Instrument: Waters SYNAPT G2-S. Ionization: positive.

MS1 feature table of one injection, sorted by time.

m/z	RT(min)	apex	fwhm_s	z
226.179	13.29	2.7e2	4	-
118.362	13.29	2.6e2	10	-
182.394	13.29	2.5e2	7	-
182.733	13.30	3.6e2	10	-
115.923	13.32	4.8e2	19	-
115.897	13.32	4.6e2	14	-
182.232	13.32	3.8e2	11	-
182.596	13.34	4.7e2	15	-
182.214	13.34	3.9e2	9	-
688.193	13.34	3.4e2	16	-
573.191	13.34	3.2e2	8	-
114.142	13.37	3.8e2	12	-
471.179	13.37	3.6e2	9	-
761.219	13.39	4.0e2	8	-
182.838	13.39	3.8e2	13	-
117.920	13.39	3.7e2	6	-
182.032	13.39	3.6e2	7	-
115.628	13.41	4.5e2	9	-
536.162	13.41	2.3e2	14	-
115.275	13.42	4.7e2	19	-
182.118	13.42	3.6e2	15	-
182.713	13.42	3.5e2	12	-
114.099	13.42	3.2e2	4	-
182.196	13.44	4.6e2	8	-
115.778	13.44	3.4e2	13	-
115.370	13.44	3.3e2	13	-
115.501	13.47	4.6e2	9	-
155.070	13.47	4.1e2	23	-
115.688	13.47	3.7e2	7	-
114.054	13.47	3.6e2	7	-
762.212	13.49	3.4e2	19	-
182.645	13.49	3.4e2	12	-
115.392	13.49	3.2e2	11	-
115.766	13.50	4.8e2	11	-
115.844	13.50	4.4e2	6	-
283.128	13.50	3.0e2	13	-
182.128	13.50	2.6e2	6	-
114.116	13.52	3.0e2	16	-
182.831	13.54	4.2e2	9	-
182.080	13.54	3.9e2	16	-
115.383	13.55	4.9e2	22	-
115.427	13.55	4.3e2	16	-
182.750	13.55	4.2e2	7	-
182.795	13.55	3.9e2	12	-
810.367	13.55	3.8e2	15	-
115.285	13.55	3.5e2	9	-
182.574	13.55	3.2e2	6	-
182.597	13.55	2.8e2	9	-
226.178	13.57	3.5e2	18	-
115.325	13.57	3.0e2	6	-
126.055	13.59	3.3e2	36	-
115.295	13.61	4.0e2	13	-
182.190	13.62	4.0e2	14	-
115.808	13.62	3.9e2	11	-
115.625	13.62	3.5e2	12	-
115.668	13.62	3.5e2	11	-
182.165	13.62	3.1e2	9	-
724.333	13.62	2.8e2	17	-
115.264	13.62	2.3e2	8	-
182.615	13.64	4.3e2	13	-
182.652	13.64	2.9e2	5	-
182.766	13.64	2.6e2	13	-
115.720	13.67	4.0e2	11	-
115.701	13.67	3.3e2	11	-
115.397	13.67	3.0e2	10	-
213.072	13.67	2.8e2	23	-
487.154	13.71	4.9e2	9	-
115.590	13.71	2.7e2	9	-
182.710	13.71	2.5e2	8	-
573.190	13.74	3.6e2	10	-
240.231	13.74	3.5e2	18	-
124.086	13.74	2.9e2	14	-
182.721	13.74	2.8e2	9	-
659.227	13.74	2.5e2	14	-
471.180	13.75	3.0e2	5	-
283.125	13.77	3.9e2	8	-
228.087	13.77	2.2e2	11	-
313.138	13.79	3.3e2	12	-
281.048	13.79	2.8e2	17	-
283.128	13.81	2.5e2	8	-
375.096	13.82	3.3e2	18	-
231.064	13.82	2.0e2	8	-
376.355	13.82	1.6e2	15	-
423.193	13.84	2.4e2	7	-
366.410	13.84	2.3e2	12	-
782.144	13.84	2.0e2	8	-
255.129	13.84	1.7e2	6	-
745.266	13.84	1.5e2	9	-
164.090	13.86	2.2e2	10	-
171.147	13.86	2.1e2	8	-
326.379	13.86	2.0e2	9	-
194.116	13.87	3.4e2	25	-
530.526	13.87	2.4e2	23	1
401.214	13.89	2.2e2	10	-
210.112	13.89	1.8e2	5	-
764.629	13.89	1.7e2	10	-
254.101	13.91	4.0e2	11	-
285.336	13.91	2.3e2	7	-
638.293	13.91	2.0e2	12	-
536.167	13.93	3.3e2	7	-
557.220	13.93	2.7e2	7	-
252.108	13.93	2.2e2	16	-
528.509	13.93	1.8e2	16	-
156.064	13.94	3.8e2	6	-
688.184	13.94	3.5e2	13	-
838.241	13.94	3.0e2	11	-
613.177	13.96	4.7e2	16	-
837.215	13.96	4.4e2	6	-
764.219	13.96	2.8e2	10	-
217.104	13.96	1.6e2	5	-
327.200	13.96	1.6e2	8	-
799.244	13.98	4.3e2	13	1
175.119	13.98	2.1e2	20	-
191.055	13.98	2.0e2	15	-
831.295	13.98	1.6e2	8	-
764.209	14.01	3.6e2	14	-
348.324	14.01	2.8e2	19	-
316.084	14.01	2.0e2	18	-
460.472	14.01	1.8e2	13	-
389.393	14.01	1.8e2	23	-
388.394	14.02	4.0e2	14	-
394.437	14.02	1.8e2	29	-
326.967	14.04	3.9e2	8	-
550.630	14.04	3.6e2	4	-
538.159	14.04	2.2e2	15	-
209.152	14.04	2.0e2	33	-
802.241	14.04	1.9e2	18	-
724.335	14.04	1.8e2	12	-
223.062	14.04	1.7e2	10	-
359.122	14.06	2.6e2	14	-
475.001	14.06	1.8e2	16	-
280.093	14.07	2.2e2	24	-
839.223	14.07	1.8e2	15	-
402.098	14.07	1.6e2	19	-
241.269	14.09	5.0e2	25	-
489.053	14.09	4.4e2	5	-
283.044	14.11	3.7e2	3	-
402.410	14.13	2.0e2	5	-
422.470	14.14	4.4e2	8	-
689.190	14.14	3.6e2	10	-
504.106	14.14	2.9e2	13	-
430.082	14.14	2.5e2	9	-
156.067	14.14	1.8e2	10	-
208.032	14.14	1.5e2	8	-
551.622	14.16	2.4e2	6	-
368.420	14.18	2.0e2	11	-
543.565	14.19	3.0e2	14	-
417.037	14.21	3.2e2	12	-
196.877	14.21	2.9e2	5	-
505.101	14.21	1.8e2	7	-
488.505	14.23	3.0e2	15	-
460.476	14.23	2.2e2	22	-
689.583	14.23	1.5e2	6	-
614.178	14.25	3.2e2	11	-
401.981	14.25	2.1e2	18	-
690.190	14.27	2.4e2	6	-
807.722	14.27	2.2e2	19	-
789.632	14.27	1.8e2	20	1
191.000	14.27	1.7e2	30	-
752.669	14.27	1.6e2	11	-
430.088	14.29	3.5e2	6	-
209.010	14.29	3.3e2	18	-
431.082	14.29	2.5e2	14	-
328.959	14.29	2.2e2	7	-
269.977	14.29	2.1e2	12	-
181.169	14.29	1.9e2	29	-
780.704	14.29	1.9e2	14	-
841.671	14.29	1.8e2	8	-
768.709	14.29	1.6e2	10	-
488.512	14.29	1.6e2	17	-
290.014	14.29	1.6e2	13	-
815.645	14.31	3.5e2	12	1
371.062	14.31	3.4e2	12	-
343.989	14.31	3.3e2	15	-
792.704	14.31	3.2e2	8	-
401.211	14.31	2.0e2	13	-
284.048	14.31	1.6e2	8	-
818.715	14.31	1.6e2	12	-
542.562	14.33	4.8e2	20	-
248.057	14.33	2.0e2	44	-
769.706	14.33	1.6e2	14	-
813.630	14.33	1.6e2	17	-
196.876	14.33	1.5e2	15	-
829.660	14.34	3.9e2	9	-
841.659	14.34	3.9e2	13	-
846.746	14.34	3.5e2	8	1
821.731	14.34	2.6e2	6	-
371.099	14.34	2.1e2	11	-
286.987	14.34	1.8e2	21	-
754.686	14.34	1.5e2	16	-
343.013	14.36	3.9e2	16	-
781.715	14.36	1.8e2	10	-
797.738	14.38	3.5e2	16	-
768.699	14.38	2.7e2	23	-
849.769	14.38	2.5e2	15	-
783.723	14.38	2.3e2	24	-
837.765	14.38	2.0e2	7	-
827.648	14.38	1.9e2	10	-
835.761	14.38	1.7e2	9	-
614.172	14.39	4.2e2	11	-
823.751	14.39	3.9e2	11	-
794.717	14.39	3.8e2	14	-
782.709	14.39	3.1e2	14	-
821.741	14.39	1.7e2	29	-
717.606	14.39	1.7e2	7	-
842.674	14.39	1.6e2	15	-
801.640	14.39	1.5e2	27	-
811.744	14.41	3.4e2	5	-
357.012	14.41	3.4e2	16	-
665.582	14.41	3.2e2	25	1
343.993	14.41	2.6e2	10	-
766.686	14.41	2.0e2	18	-
217.104	14.41	2.0e2	28	-
817.674	14.41	2.0e2	8	-
793.706	14.41	1.5e2	21	-
417.031	14.43	4.2e2	30	-
763.221	14.43	3.9e2	13	-
845.699	14.43	3.4e2	4	-
803.644	14.43	3.1e2	12	-
327.964	14.43	2.3e2	37	-
376.353	14.43	1.9e2	8	-
577.122	14.43	1.9e2	40	-
838.777	14.45	3.5e2	18	-
782.722	14.45	2.7e2	20	-
820.740	14.45	2.6e2	19	-
549.483	14.45	2.0e2	9	-
663.450	14.45	2.0e2	9	-
707.130	14.45	1.9e2	10	-
668.614	14.45	1.9e2	36	-
781.704	14.45	1.5e2	16	-
795.728	14.46	2.5e2	13	-
831.686	14.46	2.3e2	6	-
782.145	14.46	1.9e2	20	-
638.304	14.46	1.9e2	12	-
834.754	14.48	3.2e2	23	-
223.063	14.48	2.7e2	29	-
505.107	14.48	2.6e2	13	-
199.180	14.48	2.4e2	7	-
795.718	14.48	1.7e2	13	-
237.078	14.48	1.7e2	21	-
335.340	14.48	1.7e2	36	-
297.041	14.48	1.6e2	7	-
820.730	14.50	4.5e2	19	-
824.755	14.50	3.8e2	9	-
830.668	14.50	2.7e2	22	-
806.720	14.50	2.6e2	18	-
782.715	14.50	2.5e2	13	-
403.411	14.50	1.8e2	17	-
577.519	14.50	1.7e2	8	-
537.485	14.50	1.7e2	25	-
358.011	14.50	1.6e2	17	-
831.678	14.51	4.0e2	18	-
845.692	14.51	3.8e2	9	1
176.875	14.51	3.0e2	22	-
817.666	14.51	2.8e2	15	-
707.120	14.51	2.5e2	16	-
834.742	14.51	2.4e2	31	-
841.664	14.51	2.3e2	11	-
838.234	14.51	2.3e2	15	-
543.568	14.51	2.3e2	9	-
551.500	14.51	2.3e2	15	-
803.653	14.51	1.6e2	22	-
836.761	14.54	3.9e2	19	-
810.755	14.54	3.8e2	10	-
665.574	14.54	3.4e2	9	-
130.159	14.54	2.4e2	16	-
822.761	14.54	1.8e2	7	-
781.154	14.54	1.7e2	9	-
843.681	14.56	3.5e2	14	-
528.508	14.56	2.8e2	38	-
209.152	14.56	2.1e2	18	-
265.017	14.56	1.9e2	6	-
615.178	14.56	1.7e2	10	-
490.050	14.56	1.6e2	10	-
400.982	14.58	3.8e2	31	1
800.247	14.58	3.4e2	10	-
418.244	14.58	2.4e2	13	-
283.028	14.58	2.0e2	16	-
817.652	14.58	2.0e2	5	-
837.770	14.59	3.2e2	14	-
298.044	14.59	2.8e2	17	-
308.024	14.59	2.2e2	30	-
475.000	14.59	1.9e2	30	-
328.963	14.59	1.8e2	14	-
187.126	14.59	1.7e2	37	-
818.662	14.61	2.4e2	27	-
418.240	14.61	2.2e2	33	-
504.101	14.61	2.0e2	14	-
291.991	14.61	1.9e2	7	-
283.052	14.61	1.8e2	8	-
312.361	14.63	1.9e2	25	-
839.779	14.63	1.7e2	13	-
710.199	14.63	1.6e2	15	-
181.169	14.65	3.5e2	32	-
209.167	14.65	2.6e2	13	-
371.099	14.65	2.0e2	17	-
424.198	14.65	1.6e2	31	-
268.977	14.66	3.8e2	28	-
614.166	14.66	2.1e2	8	-
160.900	14.66	2.0e2	16	-
702.528	14.66	1.5e2	7	-
794.720	14.68	2.8e2	10	-
358.067	14.68	2.3e2	16	-
268.995	14.68	2.0e2	7	-
417.034	14.70	3.4e2	15	1
242.283	14.70	2.1e2	46	-
165.114	14.70	1.8e2	6	-
848.769	14.70	1.7e2	7	-
212.852	14.70	1.6e2	10	-
801.246	14.71	3.7e2	5	-
402.218	14.71	2.4e2	22	-
838.785	14.71	2.3e2	8	-
631.108	14.71	2.2e2	31	-
282.993	14.71	2.0e2	15	-
637.966	14.71	1.7e2	9	-
837.233	14.73	4.8e2	31	-
800.236	14.73	3.0e2	12	-
651.143	14.73	2.0e2	28	-
659.478	14.73	1.6e2	15	-
571.605	14.73	1.6e2	9	-
297.139	14.75	3.6e2	11	-
781.158	14.75	2.0e2	7	-
431.086	14.75	2.0e2	8	-
696.648	14.75	1.6e2	18	-
240.230	14.77	2.8e2	20	-
400.985	14.77	2.3e2	15	-
308.024	14.77	2.3e2	7	-
173.080	14.77	1.7e2	30	-
801.239	14.78	3.2e2	11	-
651.562	14.78	2.4e2	15	-
209.164	14.78	2.0e2	25	-
614.184	14.81	4.2e2	10	-
802.242	14.81	2.6e2	11	-
763.201	14.81	2.4e2	10	-
335.341	14.81	2.1e2	9	-
424.362	14.81	2.0e2	8	-
825.762	14.81	2.0e2	18	-
214.249	14.81	1.8e2	8	-
681.486	14.81	1.8e2	14	-
440.172	14.83	2.2e2	9	-
637.459	14.83	1.6e2	10	-
297.045	14.85	4.5e2	16	-
439.164	14.85	2.7e2	17	-
324.984	14.85	2.5e2	18	-
764.214	14.85	2.2e2	26	-
614.480	14.85	2.0e2	26	-
389.395	14.86	4.7e2	8	-
285.330	14.86	4.4e2	12	-
424.200	14.86	2.3e2	10	-
267.998	14.86	2.0e2	24	-
429.239	14.86	1.8e2	7	-
490.054	14.86	1.7e2	19	-
633.107	14.86	1.5e2	6	-
689.190	14.88	4.5e2	11	-
578.655	14.88	3.5e2	15	-
516.535	14.88	3.1e2	16	-
291.993	14.88	2.8e2	45	-
659.469	14.88	2.1e2	8	-
618.344	14.88	1.7e2	23	-
503.105	14.90	3.9e2	18	-
801.249	14.90	2.6e2	21	-
280.096	14.90	2.3e2	7	-
375.097	14.90	1.8e2	31	-
837.764	14.90	1.8e2	13	-
173.079	14.91	1.9e2	25	-
275.104	14.91	1.6e2	16	-
803.237	14.93	2.7e2	13	-
237.078	14.93	2.6e2	32	-
206.117	14.93	1.9e2	17	-
111.092	14.93	1.9e2	23	-
212.849	14.93	1.6e2	11	-
520.135	14.93	1.5e2	24	-
357.011	14.95	4.4e2	30	-
430.438	14.95	1.8e2	23	-
408.360	14.95	1.7e2	14	-
283.051	14.97	2.3e2	15	-
579.658	14.97	2.2e2	18	-
505.105	14.97	1.8e2	10	-
195.184	14.97	1.7e2	8	-
707.124	15.00	3.5e2	18	1
502.495	15.00	2.6e2	33	-
845.692	15.00	2.1e2	9	-
556.439	15.00	2.0e2	22	-
332.353	15.00	2.0e2	29	-
133.085	15.00	1.8e2	11	-
214.252	15.00	1.8e2	17	-
265.114	15.00	1.6e2	21	-
332.301	15.02	2.7e2	9	-
543.565	15.02	1.8e2	15	-
614.183	15.03	4.2e2	8	-
637.298	15.03	3.4e2	10	1
529.514	15.03	2.0e2	14	-
165.113	15.03	1.7e2	18	-
799.240	15.05	4.6e2	37	-
332.958	15.05	1.8e2	11	-
431.085	15.05	1.7e2	17	-
358.065	15.05	1.7e2	10	-
468.387	15.05	1.6e2	9	-
281.089	15.08	4.0e2	22	-
531.530	15.08	2.5e2	13	-
